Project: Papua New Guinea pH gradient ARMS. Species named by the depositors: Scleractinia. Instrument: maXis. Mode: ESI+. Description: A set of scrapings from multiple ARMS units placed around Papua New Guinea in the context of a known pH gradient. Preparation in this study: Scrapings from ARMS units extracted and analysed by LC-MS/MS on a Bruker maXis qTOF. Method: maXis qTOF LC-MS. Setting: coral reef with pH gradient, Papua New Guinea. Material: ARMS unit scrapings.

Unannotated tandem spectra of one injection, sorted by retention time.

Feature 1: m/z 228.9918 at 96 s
{"data": [[92.037, 16], [100.966, 18], [117.037, 31], [119.049, 90], [120.047, 26], [121.059, 16], [139.961, 14], [147.061, 30], [148.072, 100], [149.079, 14], [164.913, 15], [184.956, 41], [185.963, 17], [186.959, 17], [195.951, 31], [211.966, 33], [213.966, 14], [226.992, 23]]}

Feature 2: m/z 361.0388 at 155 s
{"data": [[121.063, 13], [148.070, 17], [149.085, 10], [151.009, 7], [169.056, 9], [188.960, 8], [205.904, 11], [212.985, 11], [226.990, 66], [228.989, 100], [229.992, 8], [273.039, 11], [296.003, 8], [320.895, 9], [324.876, 8], [326.873, 9], [327.204, 7], [359.217, 11]]}

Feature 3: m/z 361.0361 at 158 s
{"data": [[121.062, 7], [148.075, 13], [153.906, 4], [218.766, 4], [224.964, 4], [226.991, 79], [227.995, 20], [228.990, 100], [229.988, 10], [230.988, 5], [253.009, 4], [265.998, 4], [269.008, 4], [270.009, 4], [271.004, 7], [318.881, 4], [325.023, 4], [331.220, 4]]}

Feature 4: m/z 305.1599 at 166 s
{"data": [[119.037, 10], [131.000, 10], [150.077, 31], [162.920, 6], [180.941, 9], [196.004, 5], [196.852, 8], [203.965, 15], [211.026, 6], [220.893, 8], [226.139, 5], [238.942, 3], [243.104, 8], [263.883, 7], [263.911, 9], [263.938, 6], [305.156, 100]]}

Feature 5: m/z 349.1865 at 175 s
{"data": [[101.949, 15], [140.919, 15], [184.895, 9], [189.058, 8], [193.042, 11], [195.964, 12], [203.068, 13], [206.912, 12], [215.925, 14], [217.035, 8], [223.019, 12], [226.902, 11], [250.939, 19], [257.961, 13], [273.908, 12], [301.203, 7], [306.890, 12], [349.183, 100]]}

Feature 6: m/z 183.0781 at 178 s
{"data": [[97.969, 16], [101.949, 100], [104.945, 16], [113.963, 16], [117.039, 15], [118.930, 15], [119.959, 15], [121.005, 18], [125.020, 15], [126.041, 16], [127.977, 15], [133.969, 15], [139.048, 15], [145.015, 22], [151.048, 18], [158.913, 21], [163.024, 26], [167.030, 17]]}

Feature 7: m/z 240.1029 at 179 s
{"data": [[110.073, 8], [112.958, 8], [116.048, 20], [122.948, 8], [130.065, 16], [134.054, 12], [135.043, 26], [137.055, 8], [151.055, 9], [152.060, 10], [155.056, 8], [162.056, 17], [180.904, 9], [194.093, 9], [223.079, 14], [225.078, 32], [238.084, 8], [240.100, 100]]}

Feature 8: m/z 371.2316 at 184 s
{"data": [[102.052, 18], [142.977, 15], [162.086, 13], [188.004, 12], [194.002, 17], [196.023, 18], [202.011, 13], [220.869, 12], [241.007, 100], [241.085, 12], [242.010, 27], [244.960, 12], [252.059, 15], [259.937, 13], [263.912, 17], [272.897, 17], [280.852, 14], [313.124, 13]]}

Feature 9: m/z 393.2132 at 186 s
{"data": [[101.946, 12], [137.043, 13], [150.032, 10], [183.989, 10], [194.896, 13], [194.924, 18], [204.938, 11], [210.090, 12], [252.948, 11], [254.921, 11], [263.081, 15], [266.001, 14], [290.916, 15], [293.976, 11], [302.901, 12], [326.895, 13], [327.395, 14], [393.209, 100]]}

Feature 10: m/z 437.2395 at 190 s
{"data": [[188.922, 9], [220.976, 8], [228.988, 10], [235.066, 9], [240.908, 11], [244.897, 14], [249.900, 10], [256.831, 12], [265.096, 12], [280.888, 8], [297.920, 13], [326.869, 10], [328.115, 9], [365.327, 14], [370.875, 8], [374.776, 7], [374.911, 7], [437.236, 100]]}

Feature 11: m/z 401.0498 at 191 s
{"data": [[129.051, 4], [132.930, 4], [148.071, 10], [184.108, 5], [202.077, 4], [211.994, 4], [226.992, 100], [227.031, 5], [227.995, 16], [228.097, 4], [228.989, 61], [229.999, 13], [247.937, 5], [266.983, 4], [267.113, 4], [292.909, 5], [341.204, 4], [363.193, 4]]}

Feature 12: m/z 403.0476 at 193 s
{"data": [[162.918, 16], [182.005, 18], [191.067, 18], [205.058, 18], [209.131, 20], [226.995, 32], [227.995, 19], [228.989, 100], [240.844, 17], [243.896, 16], [254.899, 22], [259.953, 19], [271.004, 15], [301.130, 17], [303.986, 20], [313.149, 17], [336.376, 15], [386.882, 17]]}

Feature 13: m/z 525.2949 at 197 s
{"data": [[204.921, 13], [271.122, 9], [295.154, 10], [307.899, 9], [327.888, 10], [334.939, 12], [356.961, 14], [368.400, 8], [385.915, 8], [408.273, 6], [422.387, 9], [455.891, 9], [465.279, 7], [470.963, 7], [478.291, 11], [486.864, 9], [522.274, 12], [525.287, 100]]}

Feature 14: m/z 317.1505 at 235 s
{"data": [[97.010, 19], [97.992, 18], [134.059, 36], [136.072, 19], [142.987, 22], [143.058, 21], [148.075, 57], [148.964, 19], [162.085, 18], [166.085, 60], [166.987, 19], [176.070, 45], [177.072, 18], [194.079, 100], [194.102, 29], [195.090, 18], [225.045, 20], [281.136, 19]]}

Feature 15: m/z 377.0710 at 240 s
{"data": [[101.952, 14], [107.049, 28], [120.096, 17], [143.074, 39], [145.096, 12], [148.073, 12], [160.005, 16], [173.046, 13], [173.064, 18], [221.989, 67], [223.002, 12], [223.988, 100], [224.989, 19], [249.101, 12], [251.996, 13], [291.885, 12], [340.029, 13], [349.024, 12]]}

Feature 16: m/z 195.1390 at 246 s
{"data": [[107.062, 3], [116.931, 4], [117.065, 3], [118.063, 4], [131.059, 7], [132.068, 100], [133.070, 14], [134.943, 3], [145.075, 69], [146.082, 10], [159.089, 16], [160.096, 3], [173.051, 3], [173.104, 5], [174.119, 3], [187.120, 8], [188.131, 5], [195.137, 30]]}

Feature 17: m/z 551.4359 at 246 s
{"data": [[107.964, 100], [245.075, 51], [274.142, 46], [295.145, 52], [325.120, 59], [362.026, 46], [372.922, 53], [374.900, 46], [399.685, 60], [406.879, 44], [407.016, 55], [409.215, 52], [426.176, 62], [444.366, 55], [507.423, 61], [509.426, 90], [510.424, 99], [511.417, 51]]}

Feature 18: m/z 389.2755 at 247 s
{"data": [[186.917, 84], [193.020, 66], [206.924, 69], [215.152, 70], [219.049, 93], [224.085, 100], [234.009, 87], [241.048, 74], [248.217, 90], [250.980, 87], [270.988, 72], [279.127, 100], [281.066, 77], [290.886, 82], [330.927, 79], [333.157, 69], [351.143, 80], [387.274, 84]]}

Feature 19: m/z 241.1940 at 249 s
{"data": [[105.072, 26], [106.078, 8], [121.100, 7], [123.101, 12], [124.108, 8], [129.106, 7], [143.128, 7], [145.104, 7], [150.127, 12], [152.016, 8], [157.100, 7], [162.144, 8], [172.124, 9], [175.135, 16], [182.145, 8], [203.167, 7], [211.180, 100], [212.187, 8]]}

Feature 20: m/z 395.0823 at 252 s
{"data": [[61.906, 17], [114.985, 18], [130.041, 16], [130.065, 16], [131.071, 39], [135.078, 16], [145.052, 16], [146.059, 16], [147.067, 100], [148.072, 29], [150.094, 28], [160.077, 49], [161.064, 17], [162.089, 70], [163.094, 49], [172.116, 16], [197.965, 17], [289.144, 15]]}

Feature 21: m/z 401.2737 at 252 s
{"data": [[95.087, 17], [127.033, 13], [145.074, 19], [177.059, 12], [203.934, 14], [229.097, 11], [258.912, 12], [259.941, 11], [262.147, 12], [268.119, 11], [269.130, 13], [273.918, 11], [286.743, 13], [296.148, 13], [340.169, 12], [372.104, 15], [399.300, 19], [401.271, 100]]}

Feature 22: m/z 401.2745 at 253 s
{"data": [[119.069, 13], [127.036, 10], [149.040, 10], [157.103, 10], [158.080, 10], [200.076, 12], [204.036, 10], [220.034, 10], [241.026, 12], [248.967, 12], [259.091, 11], [260.965, 14], [281.036, 13], [308.043, 10], [318.860, 10], [348.827, 10], [359.112, 11], [401.271, 100]]}

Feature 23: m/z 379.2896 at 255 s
{"data": [[132.983, 10], [143.099, 10], [152.043, 14], [187.077, 10], [205.903, 9], [221.148, 9], [223.927, 10], [224.937, 8], [227.845, 10], [232.935, 8], [244.869, 9], [275.174, 9], [276.890, 9], [290.933, 9], [294.905, 11], [324.155, 10], [327.053, 11], [379.285, 100]]}

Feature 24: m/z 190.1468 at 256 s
{"data": [[105.949, 9], [108.068, 50], [108.902, 12], [121.076, 31], [122.080, 8], [127.085, 8], [131.054, 8], [132.067, 100], [133.068, 28], [145.074, 65], [146.079, 19], [147.082, 9], [159.088, 14], [163.117, 8], [176.011, 8], [177.132, 13], [187.120, 12], [190.144, 80]]}

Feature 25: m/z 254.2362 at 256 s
{"data": [[77.051, 14], [92.077, 26], [98.097, 16], [100.074, 12], [127.098, 100], [136.004, 12], [142.158, 20], [144.047, 12], [168.170, 13], [170.160, 13], [180.951, 12], [183.146, 47], [184.143, 11], [200.033, 13], [211.178, 12], [212.007, 11], [214.920, 11], [252.160, 11]]}

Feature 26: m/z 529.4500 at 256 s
{"data": [[145.016, 16], [164.080, 15], [191.896, 16], [220.964, 13], [223.102, 11], [280.188, 15], [288.213, 13], [304.903, 14], [336.865, 13], [344.151, 12], [369.194, 14], [389.905, 14], [443.199, 17], [454.261, 11], [487.434, 35], [488.431, 24], [498.211, 11], [529.448, 100]]}

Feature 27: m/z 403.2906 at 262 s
{"data": [[113.060, 66], [131.087, 69], [145.077, 88], [149.132, 84], [157.100, 78], [163.111, 66], [173.086, 61], [191.139, 85], [206.932, 77], [213.081, 72], [225.942, 89], [231.135, 66], [231.955, 100], [253.183, 81], [253.899, 92], [274.927, 76], [320.148, 64], [362.898, 82]]}

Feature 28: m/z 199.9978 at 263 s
{"data": [[104.049, 26], [122.955, 9], [130.061, 8], [131.059, 54], [132.067, 100], [133.071, 13], [140.956, 11], [145.075, 100], [146.083, 22], [150.958, 9], [156.072, 11], [158.966, 15], [158.994, 9], [159.088, 13], [160.093, 9], [168.966, 11], [171.031, 9], [193.045, 9]]}

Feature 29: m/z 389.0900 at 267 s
{"data": [[109.069, 4], [121.064, 55], [131.073, 6], [135.078, 11], [143.071, 53], [144.073, 6], [150.090, 11], [162.091, 12], [163.090, 6], [192.111, 4], [221.989, 100], [222.993, 12], [223.987, 69], [224.988, 9], [233.987, 7], [249.007, 4], [328.041, 4], [351.236, 5]]}

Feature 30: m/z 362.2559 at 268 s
{"data": [[108.046, 11], [119.091, 16], [121.097, 11], [136.076, 11], [140.143, 11], [158.971, 12], [174.129, 13], [198.185, 20], [199.181, 12], [218.189, 20], [223.162, 14], [233.941, 11], [235.163, 13], [236.162, 12], [236.208, 13], [276.198, 15], [326.231, 100], [327.231, 20]]}

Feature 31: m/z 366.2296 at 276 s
{"data": [[102.949, 18], [107.091, 18], [141.021, 17], [173.077, 100], [180.005, 22], [184.119, 15], [192.094, 17], [199.867, 21], [202.133, 16], [206.925, 20], [216.136, 19], [239.025, 18], [279.163, 21], [299.224, 16], [307.191, 16], [309.175, 36], [320.909, 18], [350.230, 17]]}

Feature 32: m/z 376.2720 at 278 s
{"data": [[112.059, 8], [194.189, 17], [207.171, 11], [208.203, 11], [209.209, 11], [218.183, 9], [219.194, 11], [220.205, 10], [250.218, 11], [264.192, 9], [267.190, 10], [268.197, 8], [280.229, 11], [296.224, 16], [297.225, 11], [308.222, 11], [326.230, 100], [327.233, 34]]}

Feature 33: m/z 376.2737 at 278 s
{"data": [[95.050, 8], [129.052, 8], [134.068, 7], [166.044, 7], [194.185, 11], [198.187, 9], [220.208, 8], [226.219, 10], [230.932, 7], [231.053, 7], [237.182, 15], [248.195, 9], [264.191, 10], [265.217, 7], [296.218, 13], [308.219, 13], [326.231, 100], [327.236, 23]]}

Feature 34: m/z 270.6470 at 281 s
{"data": [[91.055, 56], [105.069, 100], [109.102, 65], [113.991, 51], [142.936, 44], [188.106, 43], [195.104, 67], [198.113, 40], [214.121, 49], [215.122, 40], [222.133, 83], [231.140, 63], [235.123, 65], [244.128, 58], [252.900, 45], [253.059, 44], [253.133, 92], [256.087, 53]]}

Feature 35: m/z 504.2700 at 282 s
{"data": [[112.080, 16], [157.095, 12], [194.141, 14], [206.037, 15], [229.123, 12], [230.913, 14], [234.042, 15], [241.091, 13], [273.118, 14], [304.243, 13], [311.074, 13], [313.135, 16], [321.138, 12], [389.367, 15], [429.233, 15], [460.057, 15], [486.256, 17], [504.264, 100]]}

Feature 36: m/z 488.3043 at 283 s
{"data": [[142.939, 5], [172.939, 3], [228.182, 3], [229.154, 4], [239.170, 4], [253.141, 4], [291.739, 3], [314.359, 4], [326.147, 4], [351.202, 3], [403.254, 4], [412.276, 3], [413.045, 5], [413.266, 11], [421.202, 4], [470.283, 13], [471.294, 3], [488.300, 100]]}

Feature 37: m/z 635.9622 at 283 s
{"data": [[198.973, 31], [200.971, 31], [210.965, 20], [225.998, 21], [311.187, 21], [350.203, 21], [364.788, 20], [364.987, 41], [366.982, 68], [368.978, 27], [390.970, 37], [392.965, 100], [428.970, 28], [435.200, 24], [450.786, 21], [461.288, 22], [547.259, 21], [633.958, 48]]}

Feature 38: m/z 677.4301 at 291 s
{"data": [[61.934, 22], [107.966, 20], [163.144, 25], [334.197, 20], [403.171, 15], [403.883, 14], [415.894, 17], [450.850, 13], [451.087, 13], [451.797, 16], [458.826, 13], [463.163, 18], [496.118, 14], [497.294, 15], [533.249, 18], [618.731, 20], [659.310, 15], [677.424, 100]]}

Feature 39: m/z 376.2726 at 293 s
{"data": [[116.078, 19], [124.075, 35], [124.107, 17], [139.073, 18], [160.993, 17], [208.199, 44], [213.930, 21], [217.076, 18], [225.083, 17], [237.185, 100], [238.184, 46], [247.170, 17], [253.065, 17], [296.222, 28], [309.178, 18], [325.084, 21], [326.236, 53], [328.934, 22]]}

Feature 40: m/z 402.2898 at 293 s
{"data": [[112.078, 18], [123.045, 17], [136.080, 17], [195.077, 22], [199.145, 17], [209.079, 18], [220.196, 33], [225.215, 17], [234.215, 20], [239.012, 17], [245.053, 17], [289.205, 19], [306.208, 18], [308.140, 18], [322.233, 29], [352.248, 100], [352.912, 17], [353.251, 31]]}

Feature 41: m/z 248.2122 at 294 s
{"data": [[91.051, 18], [100.111, 21], [111.119, 20], [114.126, 18], [115.956, 18], [131.082, 20], [135.100, 21], [149.120, 24], [150.122, 19], [159.929, 27], [164.142, 35], [205.120, 23], [206.187, 100], [206.219, 18], [207.193, 35], [216.112, 19], [231.182, 18], [232.188, 22]]}

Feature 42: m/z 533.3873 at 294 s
{"data": [[159.031, 7], [163.037, 7], [217.082, 6], [227.037, 7], [231.055, 6], [247.126, 5], [297.003, 8], [303.116, 6], [318.862, 6], [336.846, 7], [358.218, 6], [378.983, 5], [380.193, 6], [398.217, 8], [420.132, 7], [502.212, 6], [531.350, 14], [533.383, 100]]}

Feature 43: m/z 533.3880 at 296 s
{"data": [[154.999, 31], [173.130, 27], [187.873, 28], [217.123, 28], [221.118, 30], [230.907, 28], [267.126, 28], [338.115, 49], [352.105, 33], [364.879, 28], [368.266, 27], [405.359, 28], [427.470, 35], [435.810, 28], [473.130, 27], [495.249, 28], [507.768, 29], [531.367, 100]]}

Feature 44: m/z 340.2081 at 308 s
{"data": [[92.062, 15], [98.977, 16], [105.070, 17], [109.098, 14], [116.998, 13], [121.090, 14], [130.085, 100], [133.099, 15], [135.122, 21], [164.933, 15], [174.134, 13], [206.929, 13], [227.094, 13], [240.229, 12], [295.123, 15], [320.888, 14], [323.288, 14], [332.220, 12]]}

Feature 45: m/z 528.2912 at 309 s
{"data": [[95.090, 33], [148.108, 41], [153.132, 33], [201.056, 34], [216.156, 34], [283.104, 33], [289.184, 43], [381.167, 63], [399.175, 34], [415.186, 38], [422.200, 100], [422.355, 34], [423.207, 71], [435.830, 36], [437.229, 63], [458.086, 34], [471.227, 67], [526.283, 34]]}

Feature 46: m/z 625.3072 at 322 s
{"data": [[128.952, 7], [133.105, 7], [134.094, 7], [183.119, 7], [201.082, 6], [288.918, 6], [329.686, 6], [343.196, 6], [377.718, 9], [379.732, 6], [388.881, 6], [405.027, 6], [475.025, 6], [524.839, 6], [565.289, 11], [607.343, 7], [622.354, 6], [625.301, 100]]}

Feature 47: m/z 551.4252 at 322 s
{"data": [[102.999, 12], [114.091, 90], [115.094, 10], [115.111, 10], [142.085, 100], [143.089, 19], [156.103, 22], [210.147, 10], [242.190, 11], [269.182, 11], [277.136, 10], [279.114, 9], [311.230, 27], [424.313, 15], [435.184, 11], [436.243, 10], [451.480, 11], [497.875, 9]]}

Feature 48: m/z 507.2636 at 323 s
{"data": [[107.966, 9], [181.083, 10], [186.036, 12], [192.951, 11], [217.124, 15], [222.212, 9], [232.031, 10], [237.170, 11], [260.175, 10], [273.174, 10], [280.152, 11], [323.117, 9], [334.798, 9], [347.097, 9], [395.408, 10], [468.329, 9], [473.335, 14], [507.257, 100]]}

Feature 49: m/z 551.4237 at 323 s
{"data": [[114.091, 93], [115.092, 10], [141.984, 10], [142.086, 100], [143.144, 11], [156.100, 25], [202.153, 11], [205.158, 11], [265.100, 11], [311.227, 14], [312.240, 10], [320.041, 11], [396.105, 11], [425.342, 14], [432.966, 11], [452.868, 10], [509.296, 14], [534.541, 10]]}

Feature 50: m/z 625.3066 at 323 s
{"data": [[158.974, 40], [211.099, 41], [211.128, 37], [290.931, 43], [301.138, 36], [303.089, 59], [351.001, 58], [365.191, 39], [397.274, 36], [436.825, 38], [444.874, 39], [445.062, 43], [464.281, 54], [505.245, 43], [565.269, 100], [584.870, 36], [622.042, 38], [623.363, 36]]}

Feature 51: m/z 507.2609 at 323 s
{"data": [[101.058, 16], [167.067, 14], [182.998, 19], [222.049, 20], [254.239, 15], [280.859, 17], [284.913, 15], [286.127, 17], [294.164, 17], [329.087, 16], [335.888, 14], [345.238, 14], [359.079, 13], [425.100, 15], [440.920, 14], [448.150, 18], [484.094, 14], [507.253, 100]]}

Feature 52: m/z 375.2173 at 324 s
{"data": [[109.096, 11], [117.071, 12], [121.104, 13], [123.043, 12], [129.866, 15], [130.086, 100], [130.109, 20], [131.087, 25], [136.922, 12], [140.915, 13], [145.017, 12], [151.041, 12], [158.100, 13], [172.938, 12], [185.098, 14], [218.078, 14], [220.932, 12], [236.873, 14]]}

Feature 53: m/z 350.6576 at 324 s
{"data": [[95.079, 70], [97.041, 62], [101.948, 58], [107.087, 74], [131.083, 60], [139.012, 89], [167.088, 70], [171.057, 67], [179.102, 61], [179.152, 71], [181.053, 100], [189.084, 70], [241.172, 60], [261.146, 71], [277.245, 74], [291.087, 80], [303.124, 59], [346.174, 62]]}

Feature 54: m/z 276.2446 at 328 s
{"data": [[94.067, 7], [105.069, 10], [119.081, 8], [123.094, 7], [133.100, 22], [137.132, 7], [147.117, 10], [149.118, 10], [150.124, 9], [151.122, 7], [179.163, 6], [190.160, 6], [192.170, 17], [232.201, 6], [234.220, 100], [235.225, 15], [249.155, 7], [276.243, 26]]}

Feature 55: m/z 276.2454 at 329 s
{"data": [[94.065, 7], [105.066, 16], [110.104, 6], [121.092, 10], [122.977, 7], [133.100, 31], [135.114, 7], [148.113, 6], [149.096, 6], [150.126, 13], [170.965, 7], [173.128, 8], [192.176, 16], [195.066, 7], [217.199, 9], [234.220, 100], [235.225, 27], [276.244, 46]]}

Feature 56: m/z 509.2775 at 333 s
{"data": [[107.965, 95], [173.082, 100], [204.137, 77], [213.039, 79], [245.108, 97], [260.087, 76], [279.169, 81], [303.167, 94], [305.201, 94], [310.148, 94], [314.795, 97], [347.218, 95], [379.174, 84], [388.259, 74], [405.001, 76], [432.115, 97], [452.214, 74], [505.880, 98]]}

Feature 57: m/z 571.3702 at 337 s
{"data": [[99.083, 14], [137.060, 12], [142.089, 15], [235.015, 13], [259.159, 15], [260.931, 12], [289.192, 14], [319.024, 12], [339.202, 12], [355.899, 12], [375.197, 14], [400.709, 15], [417.211, 13], [462.106, 12], [506.094, 14], [511.353, 13], [517.290, 12], [571.363, 100]]}

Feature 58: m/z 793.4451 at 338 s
{"data": [[185.042, 15], [325.110, 11], [352.913, 11], [385.022, 9], [405.869, 12], [436.905, 15], [493.303, 13], [502.955, 12], [508.276, 9], [510.261, 14], [528.846, 12], [583.144, 9], [637.362, 16], [641.032, 10], [649.363, 10], [657.171, 11], [725.673, 13], [793.438, 100]]}

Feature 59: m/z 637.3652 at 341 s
{"data": [[121.062, 13], [131.082, 12], [173.130, 13], [226.950, 12], [235.127, 13], [267.138, 11], [276.142, 13], [300.919, 11], [327.218, 14], [357.913, 12], [365.103, 100], [366.114, 23], [366.144, 17], [367.109, 12], [432.256, 12], [441.240, 14], [481.019, 15], [528.867, 13]]}

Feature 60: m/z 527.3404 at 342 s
{"data": [[107.969, 87], [129.087, 82], [161.134, 78], [181.986, 78], [195.060, 79], [195.118, 86], [201.090, 78], [214.008, 79], [231.140, 94], [265.125, 79], [279.147, 85], [329.248, 73], [335.135, 89], [379.189, 80], [390.857, 79], [468.147, 75], [509.330, 100], [525.329, 99]]}

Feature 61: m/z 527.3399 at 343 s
{"data": [[107.966, 18], [141.092, 15], [143.022, 14], [149.056, 17], [201.014, 18], [207.132, 13], [285.104, 14], [295.165, 15], [323.153, 20], [332.006, 21], [336.175, 16], [349.265, 16], [359.154, 15], [392.883, 16], [439.979, 15], [446.890, 21], [483.349, 14], [527.333, 100]]}

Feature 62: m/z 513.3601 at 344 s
{"data": [[107.960, 10], [133.070, 8], [165.089, 8], [175.115, 8], [201.119, 9], [234.228, 8], [259.030, 7], [262.217, 9], [270.186, 8], [319.844, 9], [345.071, 10], [368.225, 10], [397.984, 8], [443.187, 8], [510.696, 8], [511.279, 10], [511.329, 9], [513.355, 100]]}

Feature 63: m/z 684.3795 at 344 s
{"data": [[151.031, 9], [243.940, 9], [265.155, 8], [283.219, 8], [293.077, 8], [298.192, 9], [330.916, 9], [363.144, 9], [454.224, 8], [479.246, 8], [523.292, 11], [524.290, 8], [546.279, 19], [640.740, 8], [643.335, 100], [644.341, 70], [645.338, 19], [646.323, 8]]}

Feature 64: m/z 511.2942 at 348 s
{"data": [[128.069, 5], [139.068, 7], [159.114, 6], [160.128, 6], [161.134, 5], [175.081, 5], [185.128, 6], [194.110, 7], [203.048, 7], [295.120, 6], [310.888, 7], [332.009, 5], [359.179, 5], [367.029, 6], [417.110, 7], [508.269, 5], [509.271, 8], [511.287, 100]]}

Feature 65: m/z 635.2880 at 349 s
{"data": [[192.942, 14], [203.111, 16], [207.092, 17], [221.003, 15], [251.188, 14], [365.191, 14], [406.193, 16], [415.102, 14], [456.156, 14], [494.248, 14], [535.235, 14], [551.299, 16], [567.292, 100], [568.299, 33], [569.303, 18], [571.090, 15], [616.800, 14], [633.294, 14]]}

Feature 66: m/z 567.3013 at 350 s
{"data": [[121.104, 2], [187.165, 2], [201.158, 2], [227.050, 2], [280.159, 2], [282.891, 2], [308.189, 2], [319.240, 2], [402.196, 2], [408.849, 2], [447.253, 5], [448.244, 4], [449.254, 2], [465.275, 3], [507.266, 12], [508.275, 4], [509.290, 3], [567.295, 100]]}

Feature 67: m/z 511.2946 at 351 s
{"data": [[119.084, 7], [144.050, 8], [149.015, 8], [194.150, 6], [203.051, 8], [205.158, 7], [221.960, 7], [251.088, 7], [253.186, 6], [301.245, 8], [336.898, 8], [346.322, 10], [355.043, 7], [409.187, 8], [447.210, 8], [457.888, 9], [479.294, 8], [511.290, 100]]}

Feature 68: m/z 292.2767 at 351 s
{"data": [[96.083, 11], [107.083, 9], [112.086, 9], [113.092, 8], [121.107, 19], [122.078, 8], [132.064, 9], [135.113, 9], [151.110, 12], [157.018, 13], [158.962, 9], [160.922, 9], [201.085, 8], [216.031, 9], [275.247, 14], [276.255, 8], [278.061, 8], [292.274, 100]]}

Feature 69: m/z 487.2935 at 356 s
{"data": [[133.105, 8], [137.058, 14], [149.140, 8], [182.057, 13], [189.090, 8], [192.145, 8], [199.137, 12], [235.201, 8], [241.121, 10], [243.139, 12], [255.136, 14], [256.134, 8], [266.213, 12], [295.139, 8], [326.245, 8], [343.138, 12], [349.062, 9], [487.292, 100]]}

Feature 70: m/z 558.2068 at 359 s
{"data": [[176.070, 6], [194.935, 4], [195.118, 4], [230.043, 4], [233.105, 4], [234.136, 4], [248.116, 5], [263.156, 4], [288.085, 4], [288.924, 4], [305.898, 4], [309.133, 5], [347.912, 4], [349.053, 4], [387.069, 4], [480.924, 5], [518.352, 6], [558.201, 100]]}

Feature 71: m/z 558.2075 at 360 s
{"data": [[140.077, 3], [155.089, 4], [197.106, 3], [272.027, 4], [274.910, 4], [276.255, 3], [290.889, 3], [313.096, 4], [331.144, 4], [349.053, 3], [352.187, 3], [371.186, 3], [372.188, 3], [450.904, 3], [555.365, 3], [555.648, 4], [556.375, 3], [558.200, 100]]}

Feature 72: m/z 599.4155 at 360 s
{"data": [[165.087, 26], [177.087, 25], [183.111, 26], [199.107, 28], [199.146, 24], [203.140, 29], [221.154, 79], [247.169, 26], [261.153, 26], [281.191, 27], [293.182, 27], [313.223, 26], [333.220, 26], [351.232, 26], [377.244, 25], [507.347, 93], [508.348, 40], [599.408, 100]]}

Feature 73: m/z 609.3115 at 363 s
{"data": [[109.104, 9], [179.069, 10], [238.957, 8], [339.222, 10], [363.174, 9], [394.106, 9], [404.846, 8], [407.252, 9], [409.271, 9], [429.225, 8], [447.252, 8], [489.260, 24], [529.357, 14], [549.284, 100], [550.279, 60], [551.296, 25], [579.252, 9], [609.303, 87]]}

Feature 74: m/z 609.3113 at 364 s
{"data": [[157.098, 15], [226.955, 24], [227.062, 17], [289.927, 16], [293.172, 15], [355.197, 14], [448.250, 14], [459.913, 20], [489.269, 29], [525.318, 17], [538.339, 17], [541.122, 16], [549.283, 100], [549.357, 15], [550.211, 14], [550.289, 18], [551.297, 15], [567.301, 28]]}
